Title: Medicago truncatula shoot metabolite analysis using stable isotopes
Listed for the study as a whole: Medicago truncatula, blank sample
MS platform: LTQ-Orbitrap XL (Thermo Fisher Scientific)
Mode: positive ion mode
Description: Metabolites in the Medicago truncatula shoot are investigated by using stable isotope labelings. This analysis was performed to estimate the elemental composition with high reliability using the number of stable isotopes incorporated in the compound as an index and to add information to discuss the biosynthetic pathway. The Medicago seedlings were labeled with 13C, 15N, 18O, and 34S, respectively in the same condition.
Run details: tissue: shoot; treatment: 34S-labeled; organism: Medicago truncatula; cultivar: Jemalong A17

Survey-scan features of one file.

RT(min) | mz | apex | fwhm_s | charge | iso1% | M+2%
26.70 | 249.061 | 5.4e5 | 8 | 1 | 9 | -
26.70 | 521.191 | 3.4e5 | 8 | 1 | 20 | -
26.70 | 231.050 | 2.8e5 | 8 | - | - | -
26.70 | 982.507 | 2.5e5 | 8 | - | - | -
26.70 | 528.302 | 2.1e5 | 8 | 1 | 19 | -
26.70 | 502.218 | 1.7e5 | 8 | - | - | -
26.70 | 232.078 | 1.4e5 | 8 | - | - | -
26.70 | 127.039 | 1.4e5 | 13 | - | - | -
26.70 | 498.255 | 1.2e5 | 8 | - | - | -
26.70 | 105.018 | 1.1e5 | 8 | - | - | -
26.70 | 129.127 | 1.0e5 | 8 | - | - | -
26.70 | 111.117 | 1.0e5 | 8 | - | - | -
26.70 | 210.047 | 9.7e4 | 8 | - | - | -
26.73 | 683.401 | 2.8e5 | 9 | 1 | 34 | -
26.73 | 767.385 | 1.9e5 | 9 | 1 | 35 | -
26.73 | 700.427 | 1.6e5 | 9 | - | - | -
26.73 | 521.348 | 1.3e5 | 9 | - | - | -
26.73 | 679.298 | 1.1e5 | 19 | 1 | 40 | -
26.73 | 620.255 | 1.1e5 | 11 | - | - | -
26.73 | 1122.570 | 1.0e5 | 11 | 1 | 46 | -
26.77 | 572.249 | 2.7e5 | 11 | 2 | 55 | -
26.77 | 1105.580 | 1.8e5 | 11 | 1 | 69 | 27
26.77 | 1127.525 | 1.5e5 | 9 | 1 | 53 | -
26.77 | 531.114 | 1.1e5 | 11 | - | - | -
26.84 | 593.242 | 6.0e5 | 11 | 1 | 22 | -
26.84 | 527.749 | 2.3e5 | 8 | 2 | 40 | -
26.84 | 108.391 | 1.5e5 | 8 | - | - | -
26.84 | 997.499 | 1.4e5 | 8 | 1 | 66 | -
26.84 | 305.107 | 1.2e5 | 11 | - | - | -
26.84 | 1133.539 | 1.2e5 | 17 | 1 | 62 | -
26.88 | 582.182 | 6.7e5 | 10 | 1 | 26 | -
26.88 | 587.138 | 5.0e5 | 8 | 1 | 24 | -
26.88 | 1251.565 | 3.6e5 | 8 | 1 | 65 | 25
26.88 | 461.200 | 3.0e5 | 8 | 1 | 22 | -
26.88 | 724.282 | 2.7e5 | 10 | 1 | 34 | -
26.88 | 645.260 | 2.4e5 | 11 | 2 | 69 | -
26.88 | 323.258 | 2.4e5 | 10 | 1 | 21 | -
26.88 | 525.304 | 2.3e5 | 11 | 1 | 26 | -
26.88 | 305.248 | 2.2e5 | 17 | 1 | 23 | -
26.88 | 302.055 | 1.8e5 | 10 | 2 | 23 | -
26.88 | 1268.592 | 1.7e5 | 11 | 1 | 68 | -
26.88 | 1131.523 | 1.5e5 | 8 | 1 | 58 | -
26.88 | 571.260 | 1.5e5 | 11 | 1 | 23 | -
26.88 | 520.348 | 1.2e5 | 10 | - | - | -
26.88 | 351.129 | 1.2e5 | 11 | - | - | -
26.88 | 271.138 | 1.2e5 | 10 | - | - | -
26.88 | 1103.528 | 1.1e5 | 13 | 1 | 58 | -
26.88 | 311.060 | 9.6e4 | 8 | - | - | -
26.91 | 769.162 | 4.0e5 | 13 | 1 | 36 | 8
26.91 | 611.304 | 1.7e5 | 27 | - | - | -
26.91 | 521.130 | 1.5e5 | 11 | 1 | 18 | -
26.91 | 751.209 | 1.1e5 | 8 | - | - | -
26.95 | 501.322 | 5.1e5 | 8 | 1 | 34 | -
26.95 | 663.374 | 4.2e5 | 11 | 1 | 42 | -
26.95 | 229.141 | 3.2e5 | 11 | - | - | -
26.95 | 680.401 | 2.1e5 | 8 | 1 | 42 | -
26.95 | 589.322 | 1.2e5 | 13 | 1 | 39 | -
26.98 | 207.159 | 6.2e5 | 11 | 1 | 12 | -
26.98 | 574.271 | 4.9e5 | 9 | 1 | 25 | -
26.98 | 224.186 | 3.5e5 | 11 | 1 | 10 | -
26.98 | 252.217 | 3.1e5 | 11 | - | - | -
26.98 | 638.270 | 2.0e5 | 11 | 2 | 68 | -
26.98 | 563.140 | 1.2e5 | 11 | - | - | -
27.02 | 1237.586 | 3.9e5 | 11 | - | - | -
27.02 | 1136.550 | 2.8e5 | 11 | 1 | 58 | -
27.02 | 665.282 | 2.6e5 | 11 | 1 | 31 | -
27.02 | 987.481 | 1.4e5 | 16 | 1 | 62 | -
27.06 | 1119.523 | 5.2e5 | 11 | 1 | 59 | 22
27.06 | 483.244 | 3.7e5 | 14 | 1 | 24 | -
27.06 | 650.768 | 3.2e5 | 12 | 2 | 73 | -
27.06 | 811.412 | 2.5e5 | 9 | 1 | 39 | -
27.06 | 1240.528 | 2.2e5 | 9 | 2 | 121 | -
27.06 | 661.359 | 2.1e5 | 9 | 1 | 43 | -
27.06 | 579.238 | 2.0e5 | 9 | 2 | 64 | -
27.06 | 649.395 | 1.7e5 | 12 | 1 | 38 | -
27.06 | 121.057 | 1.6e5 | 9 | - | - | -
27.06 | 135.729 | 1.5e5 | 9 | - | - | -
27.06 | 615.353 | 1.4e5 | 9 | 1 | 33 | -
27.06 | 781.438 | 1.3e5 | 14 | 1 | 47 | -
27.06 | 921.449 | 1.3e5 | 12 | 1 | 55 | -
27.06 | 137.621 | 1.2e5 | 9 | - | - | -
27.06 | 519.244 | 1.1e5 | 9 | - | - | -
27.06 | 633.364 | 1.1e5 | 12 | - | - | -
27.06 | 1108.526 | 1.0e5 | 9 | - | - | -
27.10 | 436.218 | 2.6e5 | 9 | - | - | -
27.10 | 498.255 | 2.4e5 | 12 | 1 | 23 | -
27.10 | 441.174 | 1.8e5 | 9 | - | - | -
27.10 | 463.218 | 1.8e5 | 12 | - | - | -
27.10 | 481.228 | 1.4e5 | 14 | 1 | 25 | -
27.10 | 503.210 | 1.4e5 | 12 | - | - | -
27.14 | 571.312 | 4.3e5 | 10 | 1 | 33 | -
27.14 | 540.198 | 2.9e5 | 12 | 1 | 32 | -
27.14 | 299.092 | 1.6e5 | 10 | - | - | -
27.14 | 1191.581 | 1.2e5 | 7 | 1 | 56 | -
27.14 | 999.444 | 1.1e5 | 10 | - | - | -
27.14 | 1092.560 | 1.1e5 | 12 | 1 | 68 | -
27.14 | 557.244 | 1.0e5 | 12 | 2 | 56 | -
27.17 | 1207.575 | 6.4e5 | 9 | 1 | 56 | 21
27.17 | 679.298 | 6.2e5 | 12 | 1 | 38 | 8
27.17 | 799.172 | 5.8e5 | 14 | 1 | 40 | 11
27.17 | 623.265 | 5.6e5 | 9 | 2 | 72 | -
27.17 | 1224.602 | 5.0e5 | 9 | 1 | 57 | -
27.17 | 943.491 | 2.4e5 | 9 | 1 | 49 | -
27.17 | 1229.557 | 2.0e5 | 9 | 1 | 60 | 29
27.17 | 417.130 | 1.4e5 | 12 | - | - | -
27.17 | 913.480 | 1.3e5 | 19 | 1 | 39 | -
27.17 | 1045.522 | 1.0e5 | 9 | 1 | 60 | -
27.21 | 531.114 | 5.3e5 | 9 | 1 | 24 | -
27.21 | 461.200 | 1.1e5 | 14 | - | - | -
27.21 | 973.501 | 1.0e5 | 14 | - | - | -
27.25 | 1131.523 | 1.3e5 | 12 | 1 | 65 | -
27.25 | 624.360 | 1.1e5 | 14 | 1 | 30 | -
27.29 | 607.333 | 4.1e5 | 12 | 1 | 30 | -
27.29 | 769.162 | 3.6e5 | 12 | 1 | 40 | 9
27.29 | 773.360 | 2.2e5 | 10 | 1 | 34 | -
27.29 | 315.087 | 2.1e5 | 10 | - | - | -
27.29 | 629.315 | 1.1e5 | 12 | 1 | 29 | -
27.29 | 953.475 | 1.0e5 | 10 | - | - | -
27.33 | 505.226 | 4.1e5 | 12 | 1 | 22 | -
27.33 | 301.118 | 2.3e5 | 12 | - | - | -
27.33 | 261.099 | 1.1e5 | 12 | 2 | 26 | -
27.37 | 333.145 | 4.5e5 | 12 | 1 | 20 | -
27.37 | 697.336 | 1.5e5 | 9 | - | - | -
27.41 | 829.459 | 2.8e5 | 12 | 1 | 44 | -
27.41 | 665.390 | 2.6e5 | 12 | 1 | 33 | -
27.41 | 974.496 | 2.0e5 | 9 | 1 | 48 | -
27.41 | 439.208 | 1.2e5 | 9 | - | - | -
27.41 | 960.517 | 9.8e4 | 12 | - | - | -
27.45 | 595.203 | 3.5e5 | 9 | 1 | 31 | -
27.45 | 1103.528 | 2.4e5 | 12 | 1 | 56 | -
27.45 | 612.229 | 2.4e5 | 9 | 1 | 31 | -
27.45 | 571.241 | 2.0e5 | 9 | 2 | 44 | -
27.45 | 1191.580 | 1.6e5 | 9 | 1 | 50 | -
27.45 | 1120.555 | 1.6e5 | 9 | 1 | 66 | -
27.45 | 971.486 | 1.2e5 | 9 | 1 | 43 | -
27.45 | 617.185 | 1.1e5 | 9 | - | - | -
27.45 | 505.135 | 1.1e5 | 12 | - | - | -
27.45 | 569.127 | 9.6e4 | 7 | - | - | -
27.49 | 1235.570 | 1.8e5 | 9 | 1 | 60 | 31
27.49 | 637.262 | 1.2e5 | 9 | 2 | 61 | -
27.52 | 811.412 | 4.5e5 | 16 | 1 | 51 | 12
27.52 | 1108.486 | 4.4e5 | 9 | 2 | 123 | -
27.52 | 121.057 | 2.7e5 | 11 | - | - | -
27.52 | 921.449 | 2.4e5 | 11 | 1 | 52 | -
27.52 | 122.949 | 2.1e5 | 14 | - | - | -
27.52 | 789.406 | 1.9e5 | 11 | 1 | 41 | -
27.52 | 106.386 | 1.7e5 | 14 | - | - | -
27.52 | 121.169 | 1.6e5 | 11 | - | - | -
27.52 | 635.380 | 1.3e5 | 18 | - | - | -
27.52 | 650.399 | 1.2e5 | 14 | - | - | -
27.52 | 439.321 | 1.1e5 | 14 | 1 | 31 | -
27.52 | 123.061 | 1.0e5 | 14 | - | - | -
27.52 | 613.374 | 9.7e4 | 11 | - | - | -
27.56 | 661.359 | 3.8e5 | 16 | 1 | 44 | -
27.56 | 615.353 | 2.8e5 | 14 | 1 | 37 | 8
27.56 | 539.117 | 2.3e5 | 14 | 1 | 27 | -
27.56 | 799.172 | 2.2e5 | 16 | - | - | -
27.56 | 633.364 | 2.2e5 | 14 | - | - | -
27.56 | 485.327 | 1.5e5 | 14 | - | - | -
27.56 | 269.081 | 1.1e5 | 9 | - | - | -
27.56 | 822.297 | 9.8e4 | 9 | - | - | -
27.56 | 298.558 | 9.6e4 | 9 | - | - | -
27.60 | 858.449 | 3.6e5 | 9 | 1 | 47 | -
27.60 | 651.411 | 1.7e5 | 9 | - | - | -
27.60 | 863.404 | 1.7e5 | 9 | 1 | 50 | -
27.60 | 314.139 | 1.2e5 | 12 | - | - | -
27.60 | 1131.523 | 1.1e5 | 12 | 1 | 59 | -
27.64 | 589.322 | 1.0e5 | 45 | 1 | 40 | -
27.68 | 943.491 | 4.4e5 | 12 | 1 | 53 | 16
27.68 | 1097.515 | 3.6e5 | 9 | 1 | 52 | -
27.68 | 538.192 | 2.7e5 | 9 | - | - | -
27.68 | 708.287 | 2.4e5 | 9 | 1 | 36 | -
27.68 | 521.166 | 2.2e5 | 9 | - | - | -
27.68 | 913.480 | 1.6e5 | 21 | 1 | 56 | -
27.68 | 811.448 | 1.4e5 | 14 | - | - | -
27.68 | 433.241 | 1.2e5 | 11 | - | - | -
27.68 | 485.145 | 1.1e5 | 9 | - | - | -
27.68 | 619.277 | 1.1e5 | 16 | 1 | 37 | -
27.68 | 503.155 | 1.1e5 | 9 | - | - | -
27.68 | 797.433 | 1.0e5 | 14 | 1 | 50 | -
27.68 | 436.218 | 9.7e4 | 16 | - | - | -
27.72 | 469.228 | 3.2e5 | 11 | 1 | 18 | -
27.72 | 486.255 | 2.5e5 | 11 | 1 | 20 | -
27.72 | 491.210 | 1.5e5 | 14 | - | - | -
27.76 | 1089.548 | 4.7e5 | 9 | 1 | 61 | -
27.76 | 1119.559 | 3.8e5 | 11 | 1 | 55 | -
27.76 | 305.133 | 2.0e5 | 11 | 2 | 37 | -
27.76 | 707.182 | 1.5e5 | 9 | 1 | 40 | -
27.79 | 553.301 | 5.0e5 | 11 | 1 | 33 | -
27.79 | 305.248 | 3.8e5 | 13 | 1 | 21 | -
27.79 | 296.128 | 2.0e5 | 11 | 2 | 33 | -
27.79 | 347.134 | 1.8e5 | 11 | - | - | -
27.79 | 647.272 | 1.8e5 | 11 | 1 | 35 | -
27.79 | 323.258 | 1.7e5 | 11 | - | - | -
27.79 | 438.234 | 1.4e5 | 11 | - | - | -
27.79 | 287.237 | 1.4e5 | 13 | - | - | -
27.79 | 443.189 | 1.2e5 | 11 | - | - | -
27.79 | 231.153 | 1.1e5 | 90 | - | - | -
27.83 | 666.240 | 2.4e5 | 13 | 1 | 31 | -
27.83 | 365.144 | 1.2e5 | 11 | - | - | -
